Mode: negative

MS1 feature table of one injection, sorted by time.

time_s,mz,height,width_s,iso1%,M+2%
564,147.897,7.1e0,5,-,-
565,103.923,2.4e1,12,-,-
565,176.862,4.1e0,2,-,-
565,144.925,3.9e1,26,-,-
565,225.898,6.1e0,2,-,-
566,178.978,1.1e1,5,-,-
566,126.937,9.5e0,3,-,-
566,154.948,6.1e0,4,-,-
566,272.793,9.1e0,6,-,-
567,190.935,1.2e1,4,-,-
567,262.867,1.1e1,4,-,-
567,112.984,8.6e0,5,-,-
567,379.786,5.9e0,5,-,-
568,368.974,5.0e1,4,-,-
568,146.937,1.9e1,13,-,-
569,134.896,1.1e1,6,-,-
570,368.981,4.2e1,3,-,-
570,117.930,3.9e1,17,-,-
570,183.010,1.0e1,3,-,-
571,178.978,1.3e1,3,-,-
572,114.937,1.7e1,6,-,-
572,235.923,6.4e0,5,-,-
572,368.975,3.9e1,22,-,-
573,112.987,1.0e1,3,-,-
573,144.923,3.3e1,13,-,-
574,485.287,6.1e0,5,-,-
574,135.900,6.1e0,4,-,-
575,125.929,2.7e1,6,-,-
575,183.019,1.4e1,4,-,-
575,111.937,3.0e0,4,-,-
576,174.879,1.3e1,3,-,-
576,136.892,7.1e0,2,-,-
577,112.983,1.2e1,4,-,-
577,195.915,6.1e0,7,-,-
577,188.860,5.6e0,4,-,-
577,103.922,1.9e1,17,-,-
578,114.936,1.8e1,10,-,-
578,145.927,1.6e1,4,-,-
578,216.855,9.6e0,6,-,-
578,154.944,9.1e0,3,-,-
578,125.933,2.9e1,10,-,-
578,171.932,7.1e0,4,-,-
578,109.951,4.1e0,5,-,-
578,113.928,4.1e0,4,-,-
579,173.873,1.7e1,11,-,-
580,135.905,7.1e0,3,-,-
580,112.990,7.4e0,3,-,-
580,235.925,6.1e0,3,-,-
581,110.946,7.5e0,4,-,-
581,198.857,4.1e0,5,-,-
582,127.928,6.1e0,6,-,-
582,134.992,1.9e1,6,-,-
583,180.975,5.1e0,5,-,-
583,206.972,4.5e1,13,-,-
583,174.873,1.4e1,3,-,-
585,145.932,2.8e1,21,-,-
585,104.931,5.5e0,5,-,-
585,117.928,3.6e1,11,-,-
585,154.941,7.1e0,7,-,-
586,117.932,3.0e1,4,-,-
586,262.863,2.0e1,3,-,-
586,100.934,5.1e1,82,-,-
586,118.995,1.0e1,12,-,-
587,218.983,6.1e0,6,-,-
587,144.927,3.6e1,4,-,-
588,156.892,5.1e0,5,-,-
588,126.937,8.1e0,4,-,-
588,151.924,7.1e0,3,-,-
589,112.988,1.0e1,7,-,-
589,174.878,1.6e1,5,-,-
589,178.978,1.3e1,7,-,-
589,218.876,1.0e1,6,-,-
590,584.186,1.8e1,4,-,-
590,134.900,1.2e1,5,-,-
590,110.950,6.1e0,2,-,-
590,188.856,5.1e0,3,-,-
591,101.938,2.0e1,9,-,-
591,118.929,1.1e1,4,-,-
591,263.861,5.3e0,3,-,-
591,253.096,1.5e1,5,-,-
591,134.989,1.5e1,23,-,-
592,173.874,2.0e1,9,-,-
592,134.992,1.2e1,5,-,-
592,585.199,1.1e1,6,-,-
592,135.897,7.1e0,4,-,-
593,630.187,1.4e1,6,-,-
593,218.866,1.4e1,4,-,-
593,229.798,5.1e0,4,-,-
594,178.982,1.2e1,13,-,-
594,187.855,1.2e1,5,-,-
594,136.895,9.1e0,6,-,-
594,155.860,4.1e0,3,-,-
595,118.934,1.3e1,3,-,-
595,533.286,7.1e0,2,-,-
596,171.929,1.2e1,5,-,-
596,114.935,1.9e1,4,-,-
596,118.996,1.1e1,7,-,-
596,175.878,5.1e0,4,-,-
597,117.929,3.3e1,11,-,-
597,187.849,7.0e0,4,-,-
598,125.930,3.8e1,75,-,-
598,217.865,1.2e1,4,-,-
599,173.872,1.9e1,4,-,-
600,114.938,1.5e1,3,-,-
600,174.877,1.5e1,6,-,-
600,118.927,1.1e1,6,-,-
600,113.927,6.8e0,5,-,-
601,339.201,4.1e0,4,-,-
601,134.898,1.6e1,7,-,-
602,117.931,3.0e1,6,-,-
602,218.867,1.0e1,6,-,-
602,118.994,9.9e0,3,-,-
602,171.934,8.0e0,5,-,-
603,172.869,1.6e1,7,-,-
603,126.933,1.1e1,8,-,-
604,485.269,4.6e1,3,-,-
604,145.932,2.5e1,35,-,-
604,162.981,1.5e1,4,-,-
604,585.199,7.1e0,5,-,-
604,609.278,5.1e0,2,-,-
604,173.934,4.1e0,4,-,-
604,486.288,1.2e1,6,-,-
605,173.877,1.8e1,6,-,-
605,207.834,3.0e0,5,-,-
606,130.890,4.1e0,3,-,-
606,197.863,4.1e0,4,-,-
607,144.924,3.7e1,32,-,-
607,206.977,2.8e1,13,-,-
607,171.879,1.0e1,4,-,-
607,135.902,8.1e0,5,-,-
607,188.848,3.4e0,6,-,-
608,154.944,1.0e1,4,-,-
608,109.939,3.4e0,5,-,-
609,206.974,3.6e1,32,-,-
609,676.368,3.2e1,12,-,-
609,175.933,5.1e0,4,-,-
609,175.873,4.1e0,8,-,-
609,114.935,1.7e1,12,-,-
609,118.930,1.3e1,6,-,-
609,501.133,6.1e0,5,-,-
610,272.792,1.5e1,6,-,-
610,187.854,1.4e1,7,-,-
610,137.010,4.4e1,78,-,-
610,190.931,1.3e1,5,-,-
610,154.936,1.1e1,4,-,-
610,189.853,5.1e0,5,-,-
612,485.275,4.8e1,17,-,-
612,112.988,1.0e1,10,-,-
612,200.859,9.1e0,4,-,-
612,104.934,5.6e0,5,-,-
613,532.292,1.9e1,6,-,-
613,162.985,1.8e1,11,-,-
613,330.982,5.1e0,5,-,-
614,117.931,3.1e1,8,-,-
614,178.982,1.5e1,5,-,-
614,134.992,1.4e1,5,-,-
614,274.780,5.1e0,4,-,-
614,183.017,1.2e1,6,-,-
615,249.191,3.8e1,4,-,-
615,134.893,1.2e1,5,-,-
615,136.897,5.1e0,6,-,-
615,531.281,4.6e1,9,-,-
615,145.928,1.6e1,4,-,-
615,339.195,6.1e0,5,-,-
616,531.275,5.1e1,12,-,-
616,154.941,1.0e1,3,-,-
616,459.224,9.1e0,5,-,-
616,775.264,7.1e0,4,-,-
616,102.950,3.4e1,64,-,-
616,104.925,6.1e0,3,-,-
617,146.939,1.7e1,3,-,-
617,584.190,1.8e1,4,-,-
618,287.780,7.1e0,4,-,-
618,500.771,6.1e0,5,-,-
619,134.987,1.6e1,8,-,-
619,215.857,5.1e0,5,-,-
620,218.871,2.1e1,4,-,-
620,114.938,1.8e1,8,-,-
620,339.217,8.1e0,6,-,-
620,134.900,1.1e1,4,-,-
621,173.872,2.3e1,4,-,-
621,187.857,1.1e1,7,-,-
621,200.864,1.2e1,5,-,-
621,172.867,1.1e1,3,-,-
622,722.365,1.5e1,5,-,-
622,129.926,4.1e0,3,-,-
622,114.933,1.2e1,6,-,-
622,110.950,7.1e0,6,-,-
622,198.861,4.1e0,4,-,-
623,144.925,3.7e1,15,-,-
623,103.922,2.1e1,17,-,-
624,117.928,2.8e1,8,-,-
624,118.994,1.3e1,4,-,-
624,183.012,1.1e1,5,-,-
624,171.932,7.1e0,3,-,-
625,721.370,4.1e1,4,-,-
625,135.905,8.7e0,5,-,-
625,217.858,7.1e0,5,-,-
626,146.939,1.8e1,6,-,-
626,117.932,3.6e1,15,-,-
626,125.934,2.9e1,12,-,-
626,126.929,1.0e1,4,-,-
626,677.363,9.1e0,4,-,-
627,206.973,2.7e1,9,-,-
627,119.915,6.1e0,4,-,-
627,113.927,6.6e0,10,-,-
628,102.948,2.5e1,4,-,-
628,162.979,1.5e1,5,-,-
628,705.461,6.1e0,7,-,-
628,101.935,1.6e1,3,-,-
628,183.017,1.0e1,6,-,-
629,721.360,5.8e1,5,-,-
630,142.945,3.0e0,3,-,-
630,134.898,1.3e1,8,-,-
631,143.993,8.9e0,6,-,-
631,197.856,6.1e0,4,-,-
631,112.984,1.1e1,3,-,-
632,649.297,1.2e1,7,-,-
632,359.785,4.0e0,3,-,-
632,162.981,1.6e1,4,-,-
632,135.902,7.6e0,3,-,-
633,721.372,5.0e1,4,-,-
633,103.922,1.8e1,12,-,-
633,217.864,8.4e0,4,-,-
633,198.865,7.8e0,3,-,-
633,178.979,2.0e1,7,-,-
633,174.878,1.3e1,5,-,-
634,199.850,1.2e1,7,-,-
635,118.937,1.7e1,7,-,-
635,125.871,8.1e0,3,-,-
636,206.976,2.9e1,21,-,-
636,112.987,1.1e1,4,-,-
636,104.925,5.1e0,3,-,-
637,287.781,6.1e0,4,-,-
637,261.854,4.1e0,3,-,-
638,137.007,3.2e1,4,-,-
638,173.875,1.6e1,10,-,-
638,190.931,1.5e1,6,-,-
638,262.864,1.1e1,4,-,-
638,229.792,5.1e0,5,-,-
638,418.974,2.4e1,4,-,-
639,109.941,3.1e0,4,-,-
639,142.930,7.1e0,6,-,-
640,101.939,1.6e1,5,-,-
640,118.929,1.2e1,5,-,-
642,199.850,1.4e1,4,-,-
643,145.930,1.8e1,6,-,-
643,160.913,7.1e0,3,-,-
644,118.992,1.1e1,5,-,-
644,144.926,4.0e1,14,-,-
645,200.857,1.3e1,5,-,-
646,101.939,1.5e1,7,-,-
646,178.983,1.2e1,5,-,-
646,103.920,1.1e1,6,-,-
647,117.930,3.4e1,17,-,-
647,114.936,2.2e1,8,-,-
647,183.021,1.1e1,5,-,-
647,272.781,9.1e0,3,-,-
647,134.895,1.5e1,8,-,-
648,143.993,6.0e0,5,-,-
649,128.931,1.1e1,3,-,-
649,197.864,4.1e0,4,-,-
649,206.975,2.9e1,3,-,-
649,146.941,1.9e1,10,-,-
649,178.976,1.2e1,6,-,-
650,162.984,2.0e1,17,-,-
650,200.863,1.1e1,6,-,-
650,136.894,6.5e0,7,-,-
650,288.774,6.1e0,5,-,-
653,172.868,1.3e1,10,-,-
653,176.860,6.1e0,3,-,-
654,134.992,1.5e1,12,-,-
654,199.853,1.5e1,7,-,-
654,162.981,1.5e1,8,-,-
654,192.934,5.1e0,4,-,-
654,123.938,3.0e0,5,-,-
654,150.922,7.1e0,4,-,-
655,118.995,1.5e1,12,-,-
655,110.949,6.1e0,4,-,-
655,145.930,2.2e1,16,-,-
655,171.935,1.1e1,4,-,-
655,273.788,1.0e1,3,-,-
655,187.981,1.0e1,5,-,-
655,161.920,3.0e0,5,-,-
656,127.929,4.0e0,3,-,-
656,175.930,3.0e0,4,-,-
656,323.893,3.0e0,6,-,-
657,217.870,5.1e0,3,-,-
657,113.937,4.1e0,4,-,-
658,272.794,1.5e1,8,-,-
658,101.934,1.4e1,5,-,-
658,127.939,1.0e1,4,-,-
658,114.935,1.5e1,6,-,-
658,438.993,4.1e0,5,-,-
659,137.010,3.9e1,17,-,-
659,143.991,7.1e0,4,-,-
660,144.927,3.9e1,4,-,-
660,134.894,1.6e1,10,-,-
661,429.049,9.1e0,5,-,-
662,102.950,3.3e1,38,-,-
662,178.979,1.4e1,4,-,-
662,187.979,8.2e0,5,-,-
662,176.865,7.1e0,4,-,-
662,476.216,4.6e0,3,-,-
663,134.986,1.3e1,5,-,-
663,102.953,2.9e1,5,-,-
663,218.870,1.7e1,3,-,-
664,190.926,1.3e1,7,-,-
665,705.451,1.1e1,12,-,-
666,135.906,7.1e0,4,-,-
667,317.778,3.0e0,4,-,-
669,190.931,9.1e0,5,-,-
669,113.929,5.1e0,3,-,-
669,101.936,1.7e1,4,-,-
670,272.801,1.1e1,5,-,-
670,113.938,4.1e0,6,-,-
671,705.438,7.5e0,3,-,-
671,110.954,4.1e0,3,-,-
671,101.939,1.4e1,6,-,-
672,171.931,1.1e1,5,-,-
672,118.926,1.3e1,6,-,-
672,433.719,6.1e0,5,-,-
672,352.854,5.1e0,3,-,-
673,174.876,1.5e1,8,-,-
673,118.996,9.8e0,10,-,-
673,127.937,5.1e0,3,-,-
673,485.294,1.5e1,4,-,-
674,173.876,2.8e1,10,-,-
674,103.919,1.5e1,5,-,-
674,190.931,8.1e0,3,-,-
675,173.869,2.4e1,7,-,-
675,134.898,1.9e1,2,-,-
675,199.851,1.8e1,6,-,-
675,188.864,8.1e0,3,-,-
675,160.906,4.8e0,4,-,-
675,137.010,3.7e1,16,-,-
675,114.939,1.7e1,5,-,-
675,134.989,1.6e1,8,-,-
675,110.949,5.1e0,6,-,-
676,118.930,1.1e1,8,-,-
676,128.930,7.1e0,3,-,-
677,117.931,3.0e1,2,-,-
677,168.990,5.1e0,4,-,-
677,297.151,2.0e1,7,-,-
677,145.931,2.0e1,11,-,-
677,146.940,1.8e1,10,-,-
677,200.855,9.1e0,3,-,-
678,206.973,2.9e1,19,-,-
678,705.443,1.0e1,6,-,-
678,272.791,9.1e0,7,-,-
679,135.905,8.1e0,5,-,-
680,117.930,3.7e1,33,-,-
680,190.927,1.0e1,5,-,-
680,368.971,6.1e0,10,-,-
680,135.939,3.0e0,4,-,-
681,188.851,5.1e0,4,-,-
681,697.536,3.0e0,3,-,-
681,173.935,5.1e0,3,-,-
682,146.935,1.5e1,8,-,-
682,831.503,6.1e0,6,-,-
682,101.936,1.8e1,6,-,-
682,143.989,6.1e0,5,-,-
683,102.948,2.6e1,8,-,-
683,126.927,5.7e0,5,-,-
684,114.938,2.1e1,8,-,-
684,262.856,8.1e0,6,-,-
684,129.878,3.0e0,4,-,-
684,187.976,1.0e1,3,-,-
685,162.987,1.7e1,11,-,-
685,198.871,8.1e0,7,-,-
686,200.859,1.3e1,5,-,-
686,266.148,7.7e0,2,-,-
687,184.863,6.1e0,4,-,-
688,265.151,4.1e1,12,-,-
688,162.981,1.6e1,4,-,-
688,150.918,7.1e0,4,-,-
689,174.874,1.8e1,6,-,-
689,112.985,1.1e1,5,-,-
689,216.857,1.1e1,4,-,-
689,184.867,3.0e0,5,-,-
690,102.950,3.3e1,10,-,-
690,178.973,1.2e1,3,-,-
690,114.933,1.4e1,6,-,-
691,103.920,1.4e1,11,-,-
691,134.894,1.4e1,4,-,-
691,118.996,1.1e1,13,-,-
691,198.863,6.1e0,3,-,-
691,117.932,2.7e1,5,-,-
692,653.381,1.4e1,5,-,-
692,127.941,7.3e0,5,-,-
692,141.924,4.1e0,5,-,-
693,174.866,1.4e1,11,-,-
693,134.990,1.4e1,14,-,-
693,732.580,3.0e0,4,-,-
694,118.932,9.4e0,4,-,-
694,113.927,7.1e0,11,-,-
695,103.924,1.2e1,7,-,-
695,183.019,1.0e1,4,-,-
695,705.461,1.5e1,3,-,-
695,143.992,6.1e0,7,-,-
